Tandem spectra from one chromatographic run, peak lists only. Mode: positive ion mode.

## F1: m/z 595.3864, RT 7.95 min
214.125: 3
248.213: 3
301.138: 17
302.149: 10
313.276: 3
315.135: 4
315.242: 3
317.114: 3
317.211: 6
317.236: 9
318.260: 5
319.228: 3
320.231: 4
321.163: 5
333.161: 3
335.245: 3
370.758: 4
453.239: 4
484.731: 5
495.244: 4
561.278: 4
576.409: 3
591.422: 6
595.379: 100

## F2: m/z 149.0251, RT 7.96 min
93.035: 4
105.028: 5
105.955: 4
121.028: 30
121.088: 4
122.036: 4
149.024: 100

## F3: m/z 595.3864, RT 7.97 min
156.076: 3
199.092: 3
207.096: 3
209.186: 2
221.008: 3
259.107: 4
280.273: 3
288.128: 3
301.141: 14
302.144: 7
303.142: 2
313.162: 3
315.229: 3
316.243: 2
317.118: 4
317.171: 2
317.201: 3
317.246: 4
318.216: 3
319.222: 5
321.235: 2
345.209: 3
510.274: 3
592.344: 4
592.412: 3
595.381: 100

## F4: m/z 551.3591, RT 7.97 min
128.046: 3
149.023: 2
156.074: 4
186.085: 3
194.065: 3
209.188: 3
227.202: 5
247.135: 2
273.178: 3
275.197: 5
276.209: 4
277.091: 2
277.128: 3
277.180: 2
277.213: 6
287.133: 4
301.143: 21
302.151: 2
323.225: 2
378.728: 4
397.727: 3
427.257: 3
437.708: 3
445.704: 3
465.227: 4
466.239: 2
549.315: 2
549.484: 11
551.354: 100

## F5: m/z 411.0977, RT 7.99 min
130.163: 4
163.152: 4
165.105: 6
202.044: 6
203.147: 5
208.030: 6
217.111: 4
225.034: 5
235.055: 10
260.126: 6
320.231: 5
367.259: 6
388.786: 7
408.378: 4
411.093: 100

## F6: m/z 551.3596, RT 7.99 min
58.026: 3
137.015: 3
142.062: 3
145.069: 3
155.056: 2
184.110: 2
186.094: 2
197.119: 3
199.099: 4
209.191: 2
272.169: 3
273.186: 4
275.186: 4
277.216: 4
278.163: 3
283.222: 8
287.134: 2
301.139: 12
302.147: 6
327.191: 2
331.143: 2
425.220: 2
465.246: 4
466.238: 2
493.310: 2
549.481: 8
551.355: 100

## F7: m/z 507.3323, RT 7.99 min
127.040: 3
139.076: 3
142.057: 4
171.063: 2
203.119: 3
209.187: 5
215.120: 3
233.080: 5
243.130: 3
265.211: 2
283.223: 3
287.204: 3
289.213: 3
298.132: 3
301.141: 100
301.213: 3
302.146: 18
303.150: 2
313.273: 3
319.153: 3
331.281: 3
353.120: 3
375.291: 3
380.215: 3
381.188: 3
387.188: 3
400.767: 3
421.221: 4
435.249: 3
491.320: 2
492.313: 3
505.255: 4
507.329: 67

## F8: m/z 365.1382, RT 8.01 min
116.979: 6
148.178: 8
177.089: 6
197.158: 9
202.171: 8
239.198: 7
243.091: 7
247.116: 8
262.154: 9
281.169: 7
283.132: 7
293.092: 7
327.132: 25
328.134: 8
329.132: 11
348.321: 8
349.307: 6
363.109: 17
363.209: 11
363.279: 5
365.135: 100

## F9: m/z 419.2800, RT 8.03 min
95.083: 5
113.110: 6
123.114: 6
147.081: 6
153.129: 6
157.084: 6
169.165: 7
171.077: 4
179.066: 4
207.174: 6
209.159: 8
209.190: 76
211.195: 6
231.178: 4
265.184: 4
293.133: 5
301.142: 5
342.209: 6
355.124: 4
359.235: 7
416.742: 6
417.202: 11
419.276: 100

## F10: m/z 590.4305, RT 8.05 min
117.094: 36
131.067: 32
134.091: 32
165.088: 31
221.155: 28
247.201: 66
277.207: 39
291.229: 52
293.240: 37
301.146: 47
305.181: 32
311.245: 44
313.164: 35
315.212: 36
331.222: 27
337.104: 100
347.221: 22
366.136: 23
371.174: 24
384.167: 37
486.322: 33
573.399: 83
574.404: 39
588.216: 22
590.427: 77

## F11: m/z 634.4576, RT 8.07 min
133.089: 10
199.095: 17
209.185: 18
248.210: 19
291.230: 12
292.244: 12
293.168: 17
311.253: 11
323.205: 16
335.183: 12
337.101: 25
337.204: 14
349.247: 27
350.249: 18
365.142: 18
375.233: 16
391.211: 17
401.253: 12
413.278: 15
514.404: 14
553.316: 11
617.427: 42
618.426: 18
634.453: 100

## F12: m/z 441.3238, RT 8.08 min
119.107: 8
121.067: 7
133.085: 11
133.106: 7
160.122: 8
165.094: 6
169.082: 8
177.091: 8
177.110: 5
209.126: 6
209.191: 15
221.192: 5
231.173: 100
232.175: 29
233.192: 8
235.123: 8
235.167: 10
235.207: 5
236.171: 5
237.180: 11
247.208: 7
248.215: 8
249.184: 14
271.152: 6
278.186: 6
315.180: 25
393.190: 5
425.193: 6
439.244: 6
439.278: 6

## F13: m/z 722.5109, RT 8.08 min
109.102: 17
165.091: 7
291.228: 9
307.094: 8
311.262: 14
313.275: 12
337.110: 14
349.122: 11
349.247: 8
366.123: 7
373.102: 10
376.252: 7
385.094: 12
385.178: 12
398.235: 8
401.234: 15
446.696: 10
514.833: 11
549.489: 100
550.488: 42
551.495: 13
552.501: 7
616.378: 8
720.508: 8
722.504: 48

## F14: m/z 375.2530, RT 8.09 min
152.872: 9
169.196: 16
188.110: 10
247.060: 8
251.152: 7
269.175: 8
299.141: 8
317.180: 7
335.219: 6
341.249: 6
357.263: 6
373.210: 7
373.269: 8
373.314: 12
375.250: 100

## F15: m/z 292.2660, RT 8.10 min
107.044: 7
126.093: 10
149.029: 6
151.110: 5
206.133: 7
221.116: 8
223.203: 5
235.167: 5
239.126: 5
249.177: 4
271.212: 6
275.236: 9
275.265: 6
277.179: 6
277.249: 7
290.252: 5
292.264: 100

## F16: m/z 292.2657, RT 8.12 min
108.084: 5
111.078: 8
121.101: 14
122.094: 13
124.081: 6
126.092: 11
140.111: 7
141.025: 8
150.126: 6
159.051: 8
161.107: 9
165.092: 10
179.104: 11
179.179: 9
181.047: 7
203.104: 11
209.194: 8
231.173: 17
234.223: 5
239.119: 6
247.210: 7
248.177: 10
249.186: 6
260.237: 6
261.247: 8
268.846: 8
269.198: 8
270.204: 8
277.249: 16
283.188: 8
290.220: 10
290.283: 5
292.263: 100

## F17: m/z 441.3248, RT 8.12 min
133.084: 4
141.001: 2
165.102: 3
175.058: 4
209.119: 3
209.191: 7
210.188: 3
221.190: 2
223.207: 3
230.906: 3
231.134: 5
231.173: 100
232.175: 25
233.147: 3
233.187: 2
235.168: 4
235.209: 5
249.182: 17
270.266: 3
271.152: 3
315.178: 9
315.243: 3
316.186: 2
335.756: 3
348.281: 3
407.263: 4
423.225: 3
439.215: 2
441.327: 4

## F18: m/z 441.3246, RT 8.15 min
133.086: 2
139.030: 3
165.090: 4
177.115: 3
209.190: 7
210.200: 3
214.051: 3
220.173: 2
221.144: 3
223.199: 3
231.138: 2
231.172: 100
232.176: 27
233.090: 3
233.174: 2
235.132: 4
235.174: 4
237.183: 3
249.182: 15
297.082: 3
306.671: 3
315.178: 13
339.259: 2
348.254: 2
368.907: 3
395.209: 3
404.281: 2
408.195: 3
441.321: 11

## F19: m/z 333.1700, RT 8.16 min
91.062: 7
99.078: 7
149.060: 24
157.098: 8
209.201: 7
233.228: 6
240.269: 7
250.191: 5
313.254: 6
329.159: 6
331.222: 34
331.259: 11
333.166: 100

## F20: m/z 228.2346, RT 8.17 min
113.957: 5
143.084: 5
189.187: 7
191.179: 9
209.150: 15
209.187: 10
228.232: 100

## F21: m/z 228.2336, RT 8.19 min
97.103: 8
144.081: 7
145.102: 7
151.041: 4
159.091: 8
175.109: 6
207.104: 7
228.232: 100

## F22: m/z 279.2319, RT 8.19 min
109.085: 6
136.091: 6
143.085: 7
149.023: 100
149.136: 7
150.029: 10
153.132: 5
161.096: 7
163.142: 5
175.154: 6
177.090: 6
203.180: 5
209.026: 6
219.167: 6
220.202: 10
221.114: 5
223.206: 18
232.177: 8
251.147: 10
252.233: 5
261.256: 6
263.239: 13
270.184: 7
277.142: 7
277.215: 14
277.252: 28
277.308: 7
279.231: 18

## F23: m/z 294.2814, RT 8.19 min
101.096: 7
105.955: 8
108.080: 7
112.075: 7
122.097: 10
126.089: 10
127.095: 7
135.114: 6
136.094: 7
150.134: 6
151.107: 5
161.105: 5
168.062: 7
173.071: 9
178.157: 7
191.109: 7
195.100: 7
206.186: 9
211.123: 7
219.208: 11
234.222: 6
235.168: 9
236.179: 11
236.203: 10
237.219: 9
239.131: 6
251.238: 8
262.193: 7
262.239: 6
275.241: 6
277.213: 10
278.258: 6
279.228: 5
292.230: 9
292.268: 10
294.278: 100

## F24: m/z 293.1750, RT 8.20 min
108.080: 7
109.067: 4
112.078: 11
122.104: 5
126.132: 4
136.111: 3
137.094: 9
137.130: 3
139.073: 4
153.089: 4
154.122: 3
161.096: 4
164.148: 6
167.086: 4
167.126: 4
168.138: 6
177.157: 4
178.162: 4
179.110: 6
181.049: 5
203.107: 3
205.205: 5
211.171: 4
220.203: 4
234.222: 6
238.220: 6
239.125: 4
252.227: 4
262.248: 7
265.156: 3
276.268: 6
277.259: 5
278.259: 5
291.230: 16
291.265: 4
293.172: 100

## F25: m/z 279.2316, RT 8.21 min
109.096: 5
121.026: 16
122.099: 6
124.075: 12
149.023: 100
150.026: 6
153.127: 9
165.131: 5
167.029: 6
190.167: 7
194.109: 8
199.143: 8
205.086: 6
207.122: 7
223.205: 38
234.222: 6
237.218: 5
238.208: 5
246.160: 8
252.232: 6
254.061: 5
261.230: 5
263.238: 9
277.141: 11
277.179: 7
277.215: 15
277.252: 19
277.288: 9
279.232: 48

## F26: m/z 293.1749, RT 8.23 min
91.052: 5
95.050: 5
95.085: 7
112.074: 7
119.086: 4
124.079: 5
126.091: 12
133.100: 7
140.084: 5
140.107: 6
157.100: 5
163.109: 4
168.135: 5
169.141: 5
178.209: 6
179.139: 8
189.167: 6
195.181: 5
220.207: 4
231.176: 5
234.222: 7
237.212: 9
238.214: 7
249.799: 5
252.238: 5
261.198: 6
262.257: 5
264.228: 5
267.198: 4
268.205: 5
277.244: 12
291.163: 7
291.196: 6
291.227: 11
291.271: 17
293.171: 100

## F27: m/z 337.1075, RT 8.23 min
119.094: 6
175.110: 4
177.166: 4
235.215: 3
252.159: 5
293.175: 4
297.238: 3
303.152: 4
316.677: 5
321.269: 4
335.180: 16
335.217: 6
335.255: 4
335.298: 4
337.104: 100

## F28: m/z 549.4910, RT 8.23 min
127.039: 16
145.066: 18
171.057: 13
215.091: 13
217.095: 14
223.195: 22
237.146: 31
250.200: 15
263.197: 12
271.158: 20
279.229: 14
283.231: 21
287.149: 12
291.226: 17
293.174: 30
294.175: 13
316.249: 18
323.260: 12
325.208: 19
327.194: 12
327.236: 18
328.247: 12
329.176: 13
331.222: 28
333.137: 21
333.164: 12
339.122: 13
343.223: 17
345.275: 20
403.246: 13
492.168: 17
530.378: 20
546.409: 14
547.286: 20
547.500: 19
549.484: 100

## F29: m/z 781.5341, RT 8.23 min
184.073: 22
327.041: 8
375.250: 6
417.306: 9
454.222: 7
457.294: 10
518.276: 8
546.472: 8
565.349: 8
779.468: 5
781.529: 100

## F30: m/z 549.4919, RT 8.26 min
95.089: 11
98.992: 13
121.100: 10
123.042: 13
171.067: 11
221.156: 13
244.077: 13
261.113: 11
267.240: 17
271.189: 16
279.206: 16
287.155: 23
291.228: 14
301.141: 20
316.256: 10
323.231: 10
327.229: 15
329.184: 9
329.249: 19
330.244: 15
331.185: 11
331.221: 12
339.247: 11
446.708: 13
520.201: 10
529.372: 13
530.379: 13
547.383: 18
549.488: 100

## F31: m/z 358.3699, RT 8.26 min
123.115: 5
149.004: 13
163.073: 13
171.177: 10
185.087: 5
209.186: 5
233.149: 5
233.199: 7
265.144: 7
279.059: 7
301.141: 7
321.245: 4
331.207: 4
340.358: 5
356.279: 9
358.366: 100

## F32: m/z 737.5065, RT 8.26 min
184.077: 11
337.104: 11
337.821: 6
339.219: 7
349.183: 4
357.162: 5
401.227: 4
405.297: 5
425.224: 5
433.244: 7
549.482: 12
550.486: 10
565.507: 4
733.564: 4
734.544: 10
734.591: 11
735.575: 7
737.499: 100

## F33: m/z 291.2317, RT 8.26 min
111.080: 28
121.099: 19
122.095: 13
126.090: 16
135.120: 18
136.109: 28
149.095: 27
149.135: 17
150.028: 18
155.049: 18
160.134: 16
162.068: 18
163.049: 20
163.074: 16
182.102: 16
187.151: 17
189.097: 19
192.177: 19
203.114: 12
224.200: 15
232.183: 18
233.178: 19
233.235: 18
257.228: 14
265.216: 12
273.180: 15
275.245: 20
289.143: 14
289.175: 27
289.222: 38
291.232: 100

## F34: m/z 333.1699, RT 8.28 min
117.065: 8
131.084: 8
137.106: 8
149.059: 18
163.023: 7
165.091: 7
207.033: 9
217.125: 13
240.264: 12
249.193: 9
277.214: 5
291.207: 6
303.172: 7
305.224: 10
313.235: 8
316.196: 8
331.149: 13
331.187: 11
331.222: 37
333.166: 100

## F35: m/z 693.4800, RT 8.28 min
138.058: 4
184.066: 3
223.211: 5
281.203: 5
333.166: 7
337.110: 6
353.182: 3
375.250: 5
381.197: 5
401.225: 6
410.243: 3
427.196: 4
526.339: 5
567.437: 4
690.433: 5
691.383: 3
693.478: 100

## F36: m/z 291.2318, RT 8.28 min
123.076: 23
123.113: 15
126.090: 38
137.097: 14
139.112: 20
140.109: 16
147.044: 25
150.126: 31
151.075: 21
164.141: 17
168.142: 19
175.111: 16
177.014: 19
177.164: 22
193.123: 16
195.116: 28
216.121: 21
221.114: 14
224.197: 13
233.153: 19
233.186: 18
235.166: 17
237.127: 33
247.132: 20
249.182: 30
250.158: 20
250.215: 30
262.253: 13
275.237: 22
276.267: 25
277.255: 14
289.175: 39
289.214: 39
291.229: 100

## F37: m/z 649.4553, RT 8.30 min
97.064: 3
133.088: 2
227.098: 2
311.251: 3
331.270: 4
333.169: 5
333.226: 2
335.218: 3
337.107: 5
338.106: 3
339.220: 2
341.192: 2
342.265: 3
345.241: 4
349.179: 3
357.226: 4
363.235: 2
365.142: 2
366.131: 2
369.205: 3
375.253: 2
425.215: 2
534.378: 3
588.439: 3
605.429: 2
613.586: 3
615.398: 2
646.526: 2
647.287: 2
649.448: 100

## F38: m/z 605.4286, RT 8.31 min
204.144: 5
257.117: 3
284.269: 3
295.219: 4
297.239: 6
309.276: 6
311.259: 7
317.206: 3
317.245: 4
319.189: 3
321.237: 4
323.251: 5
324.257: 4
325.231: 3
329.120: 4
331.257: 3
335.161: 4
337.103: 6
338.107: 3
351.096: 4
365.143: 4
383.249: 3
385.201: 3
440.280: 5
603.339: 5
605.422: 100

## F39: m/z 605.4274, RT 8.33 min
121.099: 3
238.821: 4
249.112: 3
283.268: 3
293.176: 3
295.123: 3
297.237: 16
301.140: 5
302.238: 3
303.188: 5
305.245: 4
306.101: 3
309.275: 4
317.199: 3
319.229: 3
321.240: 8
322.243: 3
323.130: 3
323.252: 7
327.224: 3
333.172: 11
334.166: 3
336.199: 3
336.726: 5
337.100: 4
338.110: 5
341.272: 3
349.170: 3
361.281: 4
375.246: 3
409.233: 6
587.405: 5
603.468: 3
605.422: 100

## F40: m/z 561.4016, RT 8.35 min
107.073: 3
223.203: 7
275.259: 5
279.230: 9
291.223: 5
295.180: 3
297.237: 24
298.243: 3
309.278: 4
319.223: 4
337.104: 8
341.251: 5
387.227: 3
543.385: 5
561.396: 100

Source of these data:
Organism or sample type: Cyanobacteria
Instrument: maXis
Preparation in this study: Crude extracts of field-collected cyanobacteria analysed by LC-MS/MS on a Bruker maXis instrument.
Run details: material: field-collected marine cyanobacteria crude extract; method: maXis LC-MS/MS
Dataset: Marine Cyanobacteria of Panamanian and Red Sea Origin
